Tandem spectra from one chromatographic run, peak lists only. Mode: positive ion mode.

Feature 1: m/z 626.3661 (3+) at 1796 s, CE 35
(582.9747,100)
(549.9361,18)
(824.3810,17)
(577.3165,10)
(646.9908,8)
(573.7199,8)
(647.6226,5)
(614.7225,5)
(759.7688,4)
(585.4750,3)
(680.3038,3)
(874.3564,3)
(526.2951,3)
(815.3480,3)
(873.5544,2)
(567.7670,2)
(519.4244,2)
(671.7061,2)

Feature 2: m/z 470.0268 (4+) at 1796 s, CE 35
(583.0323,100)
(550.0402,52)
(437.4509,25)
(412.7453,9)
(430.6482,6)
(1862.7819,2)
(1812.4689,2)

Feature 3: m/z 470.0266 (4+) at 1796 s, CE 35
(583.1138,100)
(550.0132,60)
(437.4706,33)
(412.7132,9)
(430.4941,7)
(550.9349,2)

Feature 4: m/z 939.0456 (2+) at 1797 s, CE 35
(873.8321,100)
(930.4074,68)
(1292.8448,47)
(864.9421,38)
(1293.8292,38)
(824.7744,33)
(1495.9291,29)
(857.7441,27)
(1496.8837,24)
(921.5506,24)
(874.7330,22)
(1623.9508,21)
(824.0630,20)
(1020.5574,19)
(922.2920,18)
(865.8040,18)
(585.4319,16)
(1624.9412,15)

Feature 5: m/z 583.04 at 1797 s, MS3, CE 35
(573.7490,100)
(571.1474,91)
(526.3651,63)
(549.9650,42)
(519.4374,38)
(507.0266,32)
(545.0256,23)
(540.1349,22)
(567.8641,20)
(572.0360,20)
(544.4097,16)
(520.4450,16)
(565.3287,16)
(365.3868,12)
(539.3552,12)
(454.2623,12)
(521.1420,10)
(562.0604,10)

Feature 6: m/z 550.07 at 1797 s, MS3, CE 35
(538.1958,100)
(540.4162,39)
(507.0019,27)
(493.1754,23)
(543.8948,19)
(541.1738,14)
(505.8697,14)
(519.5508,13)
(450.7736,11)
(529.4092,10)
(512.4828,10)
(532.1381,10)
(539.0997,8)
(530.5415,8)
(382.4412,8)
(469.2284,7)
(534.7196,7)
(486.6243,6)

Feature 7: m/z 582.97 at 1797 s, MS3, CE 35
(571.2993,100)
(573.5591,58)
(549.8973,38)
(545.0237,23)
(519.4774,23)
(545.7343,22)
(539.7232,21)
(567.7959,19)
(544.2709,19)
(565.2879,18)
(540.4247,15)
(365.4290,13)
(454.2623,13)
(507.1164,11)
(526.0562,11)
(562.1654,10)
(254.0668,10)
(501.4695,10)

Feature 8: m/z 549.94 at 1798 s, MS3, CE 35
(538.2374,100)
(540.5150,71)
(506.8042,59)
(493.3853,55)
(519.7684,34)
(512.6068,21)
(534.6187,17)
(450.3273,15)
(492.2133,15)
(500.8318,13)
(357.2905,13)
(226.1919,9)
(351.1744,9)
(463.0015,9)
(542.2881,8)
(533.4911,7)
(502.2424,7)
(523.6498,6)

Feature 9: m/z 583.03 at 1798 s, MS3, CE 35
(571.3096,100)
(573.7298,73)
(549.9379,48)
(526.1888,25)
(545.2320,22)
(544.3502,22)
(539.9719,22)
(562.1429,21)
(567.5741,17)
(519.3651,15)
(365.4050,12)
(539.3139,12)
(506.8921,12)
(563.1513,12)
(454.3123,11)
(355.2953,10)
(483.7000,9)
(568.2748,8)

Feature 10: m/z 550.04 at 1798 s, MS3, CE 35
(538.1625,100)
(540.5698,68)
(506.8965,41)
(534.5421,30)
(493.1428,28)
(512.4420,16)
(519.3832,15)
(501.2693,14)
(437.3672,13)
(535.2286,13)
(254.0922,12)
(532.3026,12)
(487.2991,8)
(444.9573,8)
(530.4128,7)
(541.3196,7)
(365.2059,7)
(529.1898,6)

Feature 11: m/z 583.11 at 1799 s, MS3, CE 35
(571.3138,100)
(550.0684,69)
(573.6317,60)
(519.5008,27)
(544.7647,22)
(526.2787,20)
(539.6478,15)
(545.5588,14)
(567.6931,13)
(568.2953,12)
(562.1801,9)
(226.1197,8)
(541.4733,8)
(540.4494,8)
(520.5406,6)
(355.2924,6)
(501.6290,6)
(365.5368,6)

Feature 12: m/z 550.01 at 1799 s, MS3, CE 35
(540.6713,100)
(538.0997,72)
(534.7900,47)
(493.3504,40)
(538.8279,26)
(512.0372,26)
(497.7325,24)
(506.8788,21)
(512.8904,18)
(519.3622,16)
(487.7532,13)
(495.4645,9)
(437.8088,8)
(502.4857,8)
(501.8282,8)
(532.4229,8)
(365.4349,7)
(529.1577,7)

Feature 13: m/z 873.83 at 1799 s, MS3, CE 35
(864.8535,100)
(855.9705,71)
(859.8919,59)
(856.6988,28)
(847.3449,19)
(857.3727,16)
(760.4555,15)
(851.5407,13)
(788.2678,12)
(821.5768,12)
(704.2347,11)
(747.5037,11)
(800.8585,10)
(501.4363,9)
(865.5282,9)
(844.7171,8)
(796.0170,8)
(762.0408,8)

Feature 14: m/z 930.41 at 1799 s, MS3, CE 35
(815.2311,100)
(921.4057,92)
(864.8823,88)
(796.6444,48)
(711.8235,47)
(900.7366,44)
(834.9808,41)
(751.3202,39)
(365.3329,37)
(840.5886,36)
(889.9406,36)
(856.1948,32)
(879.6190,31)
(426.4781,30)
(914.4875,30)
(454.6306,30)
(865.8885,30)
(884.8151,29)

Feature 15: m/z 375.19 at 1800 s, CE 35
(357.1404,100)
(340.1517,11)
(339.1269,8)
(244.1073,5)
(358.0615,3)
(226.0310,3)
(132.0264,2)

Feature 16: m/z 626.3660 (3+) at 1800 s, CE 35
(583.0295,100)
(550.0964,20)
(824.3320,14)
(647.2310,12)
(577.4380,8)
(573.7996,6)
(759.7877,5)
(614.9208,5)
(873.9769,3)
(585.2853,2)
(584.1606,2)

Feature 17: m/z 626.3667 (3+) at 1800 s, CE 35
(582.9814,100)
(549.9472,18)
(647.2431,11)
(577.1168,9)
(573.6227,8)
(824.0449,8)
(824.7722,6)
(614.7017,6)
(873.8763,5)
(585.2773,3)
(759.7638,3)
(519.4770,3)
(567.7173,2)

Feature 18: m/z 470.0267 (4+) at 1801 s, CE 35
(583.0309,100)
(550.0494,55)
(437.4863,29)
(412.6737,13)
(430.4840,5)

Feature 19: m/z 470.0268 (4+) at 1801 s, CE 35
(582.9289,100)
(549.8827,68)
(437.3957,30)
(412.6559,10)
(430.4370,6)
(583.7429,2)
(507.0627,2)

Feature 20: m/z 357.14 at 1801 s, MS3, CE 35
(340.0755,100)
(339.0788,90)
(131.9775,31)
(225.9739,29)
(321.8746,26)
(311.0795,13)
(294.0787,12)
(312.1516,4)

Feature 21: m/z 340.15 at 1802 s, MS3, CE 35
(294.2612,100)
(321.8619,76)
(312.0323,19)
(320.5011,3)
(229.1198,2)

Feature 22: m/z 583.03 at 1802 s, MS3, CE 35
(571.2124,100)
(573.5527,82)
(549.8951,71)
(526.2302,30)
(571.8914,29)
(544.6896,28)
(540.0335,26)
(567.9285,25)
(545.5054,21)
(574.2972,21)
(365.3758,20)
(454.2259,18)
(519.4459,15)
(526.8822,14)
(562.4058,12)
(483.5429,12)
(520.4629,11)
(561.7741,10)

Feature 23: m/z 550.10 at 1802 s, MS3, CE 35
(540.7844,100)
(538.3964,52)
(497.9069,27)
(507.1109,25)
(519.6000,14)
(365.3591,13)
(493.6827,11)
(529.5134,11)
(515.1053,11)
(413.2078,11)
(452.3082,9)
(351.0444,8)
(512.5375,8)
(355.2189,7)
(437.3367,7)
(382.5735,7)
(480.3994,6)
(464.1803,6)

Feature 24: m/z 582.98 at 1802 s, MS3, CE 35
(571.3281,100)
(573.6199,72)
(526.2266,46)
(549.9709,41)
(567.7221,40)
(544.1979,31)
(545.2699,29)
(519.4724,22)
(501.2951,18)
(454.2690,17)
(565.3271,15)
(550.6382,14)
(520.6371,13)
(506.7399,12)
(540.4426,12)
(365.5519,11)
(226.1376,10)
(489.1153,10)

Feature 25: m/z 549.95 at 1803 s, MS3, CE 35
(538.4100,100)
(493.3701,92)
(540.4952,70)
(507.2316,35)
(519.4465,26)
(225.9438,25)
(517.5936,17)
(450.1426,16)
(478.1399,15)
(489.0562,15)
(437.9855,15)
(359.9681,13)
(469.6086,13)
(447.3072,13)
(535.2219,12)
(501.0920,11)
(456.7189,11)
(532.3322,10)

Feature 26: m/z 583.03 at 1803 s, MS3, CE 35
(571.4240,100)
(573.6866,76)
(567.7862,47)
(549.9879,42)
(545.7304,22)
(540.2805,20)
(519.4832,20)
(526.2073,18)
(539.2703,15)
(544.7936,13)
(520.5546,12)
(565.4119,11)
(563.1201,11)
(483.5955,10)
(514.4916,9)
(543.9180,8)
(365.3931,7)
(492.6274,7)

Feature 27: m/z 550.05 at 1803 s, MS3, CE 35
(538.3542,100)
(540.6033,42)
(493.3627,25)
(507.0915,19)
(519.4375,19)
(534.8151,17)
(498.1531,16)
(487.4009,15)
(529.2842,11)
(475.2913,9)
(366.1754,9)
(530.3294,8)
(365.3399,8)
(520.8763,8)
(532.1974,7)
(488.3073,7)
(501.4802,6)
(512.2234,5)

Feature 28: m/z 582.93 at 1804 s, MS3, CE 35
(571.3627,100)
(573.6131,97)
(550.0110,87)
(567.7983,44)
(519.4445,39)
(539.9541,38)
(544.7554,27)
(365.3423,18)
(520.4992,18)
(506.9893,18)
(526.3870,16)
(538.9884,16)
(545.6960,15)
(565.5596,13)
(513.2221,13)
(483.8674,10)
(576.8766,10)
(454.2987,9)

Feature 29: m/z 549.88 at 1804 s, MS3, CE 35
(538.1370,100)
(540.6090,60)
(507.0621,28)
(532.4631,18)
(493.2480,15)
(487.5135,13)
(497.8820,13)
(519.5363,12)
(437.4344,11)
(365.3598,10)
(456.0812,10)
(534.3758,9)
(529.7363,8)
(535.0818,7)
(530.4557,7)
(387.7814,7)
(450.1096,7)
(486.7160,6)

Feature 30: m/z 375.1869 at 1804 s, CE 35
(357.1625,100)
(340.1942,11)
(339.1932,9)
(244.0925,4)
(132.0925,3)
(226.1062,2)
(358.2542,2)

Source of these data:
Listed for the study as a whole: food metagenome, blank sample
Mass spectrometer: LTQ-FT (Thermo Fisher Scientific)
Run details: organism: food metagenome; food: Cheeses (processed)
Title: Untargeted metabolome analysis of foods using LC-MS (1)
